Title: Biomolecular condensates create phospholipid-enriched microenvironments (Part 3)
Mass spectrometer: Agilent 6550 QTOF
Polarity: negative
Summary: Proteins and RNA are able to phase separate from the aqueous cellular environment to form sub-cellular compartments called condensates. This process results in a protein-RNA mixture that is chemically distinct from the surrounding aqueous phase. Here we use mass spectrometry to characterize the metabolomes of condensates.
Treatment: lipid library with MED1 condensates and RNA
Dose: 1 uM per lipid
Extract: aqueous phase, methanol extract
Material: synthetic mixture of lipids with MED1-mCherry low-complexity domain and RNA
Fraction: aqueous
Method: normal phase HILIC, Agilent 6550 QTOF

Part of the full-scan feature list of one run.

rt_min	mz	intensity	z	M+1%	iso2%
17.07	123.044	3.2e4	-	-	-
17.28	405.159	3.6e4	1	27	-
17.28	170.083	1.6e4	-	-	-
17.30	103.920	6.9e3	-	-	-
17.32	341.000	1.2e4	-	-	-
17.32	186.085	8.2e3	-	-	-
17.33	340.001	2.7e4	-	-	-
17.33	453.998	2.2e4	-	-	-
17.33	257.139	1.2e4	-	-	-
17.33	417.072	9.2e3	-	-	-
17.33	272.088	9.1e3	-	-	-
17.33	327.180	7.4e3	-	-	-
17.33	258.993	7.1e3	-	-	-
17.35	227.092	1.2e4	-	-	-
17.37	419.174	1.3e4	-	-	-
17.37	277.145	9.3e3	-	-	-
17.37	295.183	6.8e3	-	-	-
17.37	34.968	6.3e3	-	-	-
17.37	283.117	5.7e3	-	-	-
17.38	283.264	3.4e4	-	-	-
17.38	116.928	3.3e4	-	-	-
17.38	127.076	2.9e4	-	-	-
17.38	227.040	7.2e3	-	-	-
17.38	143.072	6.9e3	-	-	-
17.38	236.105	6.2e3	-	-	-
17.38	115.076	6.0e3	-	-	-
17.38	139.996	5.7e3	-	-	-
17.38	360.046	5.7e3	-	-	-
17.38	272.993	4.9e3	-	-	-
17.40	210.932	2.7e4	-	-	-
17.40	156.946	8.2e3	-	-	-
17.40	255.124	5.2e3	-	-	-
17.40	263.164	4.9e3	-	-	-
17.40	224.948	4.6e3	-	-	-
17.42	75.009	8.4e3	-	-	-
17.42	72.993	7.5e3	-	-	-
17.42	308.192	6.0e3	-	-	-
17.42	234.979	5.3e3	-	-	-
17.42	408.994	4.9e3	-	-	-
17.42	271.941	4.7e3	-	-	-
17.42	213.149	3.9e3	-	-	-
17.43	497.151	3.3e4	1	33	20
17.43	461.964	3.3e4	1	23	-
17.43	467.140	3.3e4	1	33	17
17.43	276.969	3.0e4	-	-	-
17.43	73.029	1.5e4	-	-	-
17.43	481.155	1.4e4	1	35	-
17.43	311.902	7.4e3	-	-	-
17.43	297.280	6.0e3	-	-	-
17.43	308.998	6.0e3	-	-	-
17.43	134.992	5.1e3	-	-	-
17.43	277.968	5.1e3	-	-	-
17.43	575.128	5.0e3	-	-	-
17.43	376.987	5.0e3	-	-	-
17.43	457.228	4.9e3	-	-	-
17.43	287.912	4.8e3	-	-	-
17.43	199.009	4.4e3	-	-	-
17.45	235.953	2.5e4	-	-	-
17.45	359.045	2.5e4	-	-	-
17.45	286.912	2.3e4	-	-	-
17.45	288.909	1.1e4	-	-	-
17.45	293.891	9.3e3	-	-	-
17.45	379.252	7.4e3	-	-	-
17.45	437.023	7.1e3	-	-	-
17.45	272.884	6.8e3	-	-	-
17.45	250.148	5.7e3	-	-	-
17.45	374.894	4.7e3	-	-	-
17.45	154.063	4.7e3	-	-	-
17.45	247.997	4.5e3	-	-	-
17.45	235.098	4.4e3	-	-	-
17.45	373.007	3.9e3	-	-	-
17.47	561.113	1.5e4	1	37	-
17.47	312.900	8.3e3	-	-	-
17.47	315.930	7.6e3	-	-	-
17.47	294.890	7.3e3	-	-	-
17.47	268.981	5.9e3	-	-	-
17.47	324.921	5.3e3	-	-	-
17.47	543.101	4.6e3	-	-	-
17.47	131.072	4.5e3	-	-	-
17.48	354.946	1.4e4	-	-	-
17.48	326.995	7.4e3	-	-	-
17.48	352.858	5.0e3	-	-	-
17.48	511.167	4.8e3	-	-	-
17.48	300.928	4.5e3	-	-	-
17.50	313.931	2.8e4	-	-	-
17.50	391.908	8.1e3	-	-	-
17.50	545.117	7.1e3	-	-	-
17.50	182.986	7.1e3	-	-	-
17.50	306.908	5.3e3	-	-	-
17.50	179.071	4.5e3	-	-	-
17.53	415.109	8.4e3	-	-	-
17.53	373.062	6.0e3	-	-	-
17.53	430.835	5.4e3	-	-	-
17.53	169.964	4.8e3	-	-	-
17.53	429.124	4.5e3	-	-	-
17.55	368.963	1.1e4	-	-	-
17.55	284.268	7.8e3	-	-	-
17.55	278.184	7.6e3	-	-	-
17.57	397.054	5.1e3	-	-	-
17.57	192.992	4.9e3	-	-	-
17.58	543.967	1.5e4	1	33	-
17.58	249.973	7.9e3	-	-	-
17.58	327.946	7.3e3	-	-	-
17.58	425.999	7.2e3	-	-	-
17.58	346.037	5.6e3	-	-	-
17.60	159.066	7.4e3	-	-	-
17.60	351.221	6.9e3	-	-	-
17.60	252.096	4.6e3	-	-	-
17.61	325.198	4.7e3	-	-	-
17.61	300.967	4.6e3	-	-	-
17.65	225.021	4.9e3	-	-	-
17.66	167.071	6.4e3	-	-	-
17.68	233.980	7.7e3	-	-	-
17.70	297.170	6.9e3	-	-	-
17.70	625.971	6.3e3	-	-	-
17.71	129.092	6.5e3	-	-	-
17.73	241.109	1.8e4	-	-	-
17.76	208.142	6.6e3	-	-	-
17.80	120.960	6.9e3	-	-	-
17.80	337.235	5.7e3	-	-	-
17.81	390.036	1.8e4	-	-	-
17.81	655.420	1.2e4	-	-	-
17.85	252.133	8.1e3	-	-	-
17.86	323.148	7.9e3	-	-	-
17.86	146.967	6.7e3	-	-	-
17.86	470.032	6.2e3	-	-	-
17.90	395.244	7.3e3	-	-	-
17.91	249.149	1.4e4	-	-	-
17.91	277.028	1.1e4	-	-	-
17.91	418.912	9.7e3	-	-	-
17.91	603.038	9.4e3	-	-	-
17.91	440.034	8.4e3	-	-	-
17.93	391.173	1.9e4	-	-	-
17.93	513.067	7.2e3	-	-	-
17.95	340.993	1.8e4	-	-	-
17.95	422.995	1.2e4	-	-	-
17.95	418.967	9.1e3	-	-	-
17.95	427.016	6.5e3	-	-	-
17.96	224.023	3.3e4	1	24	-
17.98	113.022	4.0e4	-	-	-
17.98	469.028	3.7e4	1	17	-
18.01	358.946	2.0e4	-	-	-
18.03	521.035	2.2e4	-	-	-
18.03	358.031	1.4e4	-	-	-
18.03	551.031	1.4e4	-	-	-
18.03	504.997	8.7e3	-	-	-
18.03	375.179	7.6e3	-	-	-
18.05	195.025	1.4e4	-	-	-
18.06	181.009	2.2e4	-	-	-
18.06	263.012	1.7e4	-	-	-
18.08	190.999	1.1e4	-	-	-
18.11	225.143	1.3e4	-	-	-
18.11	440.948	1.3e4	-	-	-
18.11	183.064	1.1e4	-	-	-
18.13	254.961	4.0e4	-	-	-
18.13	388.030	1.7e4	-	-	-
18.13	431.065	1.5e4	-	-	-
18.13	315.066	1.1e4	-	-	-
18.13	1035.993	1.0e4	-	-	-
18.13	308.192	6.2e3	-	-	-
18.14	336.964	1.8e4	-	-	-
18.14	202.989	1.3e4	-	-	-
18.14	522.951	7.8e3	-	-	-
18.16	251.129	3.9e4	-	-	-
18.16	258.989	1.1e4	-	-	-
18.16	240.132	1.1e4	-	-	-
18.16	279.160	6.3e3	-	-	-
18.18	307.027	7.9e3	-	-	-
18.18	208.142	6.0e3	-	-	-
18.19	337.235	6.3e3	-	-	-
18.23	201.990	1.4e4	-	-	-
18.24	255.962	6.1e3	-	-	-
18.26	265.109	1.3e4	-	-	-
18.29	280.961	5.7e3	-	-	-
18.33	127.002	2.6e4	-	-	-
18.34	213.038	1.8e4	-	-	-
18.34	194.090	8.2e3	-	-	-
18.36	44.997	1.9e4	-	-	-
18.36	113.993	1.0e4	-	-	-
18.39	241.109	1.8e4	-	-	-
18.39	157.123	1.3e4	-	-	-
18.39	268.978	9.6e3	-	-	-
18.39	219.102	9.3e3	-	-	-
18.39	129.092	6.6e3	-	-	-
18.41	96.977	2.8e4	-	-	-
18.41	256.236	9.1e3	-	-	-
18.43	211.134	2.0e4	-	-	-
18.43	182.985	6.4e3	-	-	-
18.44	369.192	7.0e3	-	-	-
18.46	195.139	9.6e3	-	-	-
18.48	132.924	9.4e3	-	-	-
18.49	327.947	7.6e3	-	-	-
18.49	179.071	5.3e3	-	-	-
18.51	167.071	7.5e3	-	-	-
18.52	294.981	7.9e3	-	-	-
18.52	227.040	7.7e3	-	-	-
18.52	185.155	6.4e3	-	-	-
18.54	68.996	2.8e4	-	-	-
18.56	349.063	3.7e4	-	-	-
18.56	415.109	1.0e4	-	-	-
